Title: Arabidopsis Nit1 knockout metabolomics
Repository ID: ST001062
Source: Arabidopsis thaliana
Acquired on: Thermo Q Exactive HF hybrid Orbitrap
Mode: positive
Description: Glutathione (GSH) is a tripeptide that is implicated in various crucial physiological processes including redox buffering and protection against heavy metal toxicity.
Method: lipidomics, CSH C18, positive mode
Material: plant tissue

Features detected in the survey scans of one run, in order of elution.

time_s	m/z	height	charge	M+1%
531	397.383	1.2e6	-	-
531	782.646	6.5e5	-	-
531	890.552	5.5e5	-	-
531	492.405	5.4e5	-	-
531	891.703	5.4e5	-	-
531	285.010	5.2e5	-	-
531	225.043	5.1e5	-	-
532	871.679	1.3e6	-	-
533	866.729	2.1e6	1	68
533	872.682	7.2e5	-	-
533	218.121	5.1e5	-	-
534	209.081	1.2e6	-	-
534	191.071	1.1e6	-	-
534	806.629	5.3e5	1	51
534	167.034	5.1e5	-	-
535	920.772	2.3e6	1	61
535	704.635	1.9e6	1	46
535	599.504	1.7e6	1	37
535	913.669	1.0e6	1	60
535	919.751	9.3e5	-	-
535	962.819	8.8e5	-	-
536	764.635	9.3e5	1	60
536	963.822	5.8e5	1	43
536	882.735	5.3e5	1	67
537	543.493	5.3e5	1	45
538	214.106	5.9e5	-	-
538	614.588	5.5e5	1	36
539	317.115	5.0e5	-	-
540	214.102	1.4e6	-	-
540	233.113	5.8e5	-	-
541	163.133	1.8e6	-	-
541	1022.803	7.8e5	-	-
542	746.003	5.1e5	2	80
542	409.383	1.0e6	-	-
543	413.267	2.3e6	1	26
543	1016.846	1.4e6	1	82
543	1021.800	9.1e5	-	-
544	756.703	6.9e5	1	46
545	150.027	2.8e6	1	5
545	686.646	1.3e6	1	35
545	214.100	1.2e6	-	-
545	214.074	5.4e5	-	-
546	1114.302	7.0e5	1	111
546	268.300	5.3e5	-	-
546	747.608	5.8e5	-	-
546	1043.842	5.0e5	1	90
547	688.661	7.8e5	1	41
547	758.681	5.9e5	1	62
548	791.696	3.7e6	1	18
548	811.745	1.2e6	-	-
548	545.509	1.2e6	1	51
548	327.305	8.7e5	1	30
548	744.667	7.8e5	1	52
548	599.556	6.5e5	1	58
548	245.227	5.1e5	-	-
548	163.148	5.0e5	-	-
548	531.493	4.9e5	1	56
548	141.001	4.0e6	-	-
548	196.180	3.0e6	2	18
548	805.663	1.9e6	1	70
548	196.186	1.9e6	2	18
548	196.431	1.8e6	-	-
548	409.384	1.5e6	1	36
548	196.437	1.2e6	-	-
548	477.446	1.1e6	1	38
548	812.763	1.1e6	1	77
548	217.195	1.0e6	1	25
548	395.368	9.0e5	-	-
548	149.133	8.9e5	1	19
548	449.415	8.0e5	1	40
548	259.242	7.8e5	1	18
548	191.180	7.8e5	-	-
548	667.619	7.2e5	1	48
548	205.196	6.4e5	-	-
548	741.618	6.0e5	1	50
548	203.180	5.9e5	-	-
548	463.431	5.8e5	-	-
548	273.258	5.8e5	-	-
549	196.186	1.6e6	2	21
549	341.321	1.3e6	-	-
549	421.383	8.1e5	1	28
549	847.649	7.9e5	1	62
549	189.164	7.0e5	-	-
549	381.352	6.8e5	-	-
549	257.227	5.3e5	-	-
549	613.572	5.1e5	1	51
550	995.333	2.8e6	1	90
550	994.332	2.6e6	-	-
550	268.300	6.9e5	-	-
550	864.633	5.0e5	-	-
551	550.593	1.1e6	1	42
552	150.027	3.3e6	-	-
553	413.267	2.4e6	1	21
553	654.620	9.0e5	1	59
554	703.623	5.0e5	-	-
554	782.719	1.5e6	-	-
554	216.923	6.5e5	-	-
555	1155.327	1.6e6	-	-
556	1156.333	2.1e6	1	109
556	1113.292	1.1e6	-	-
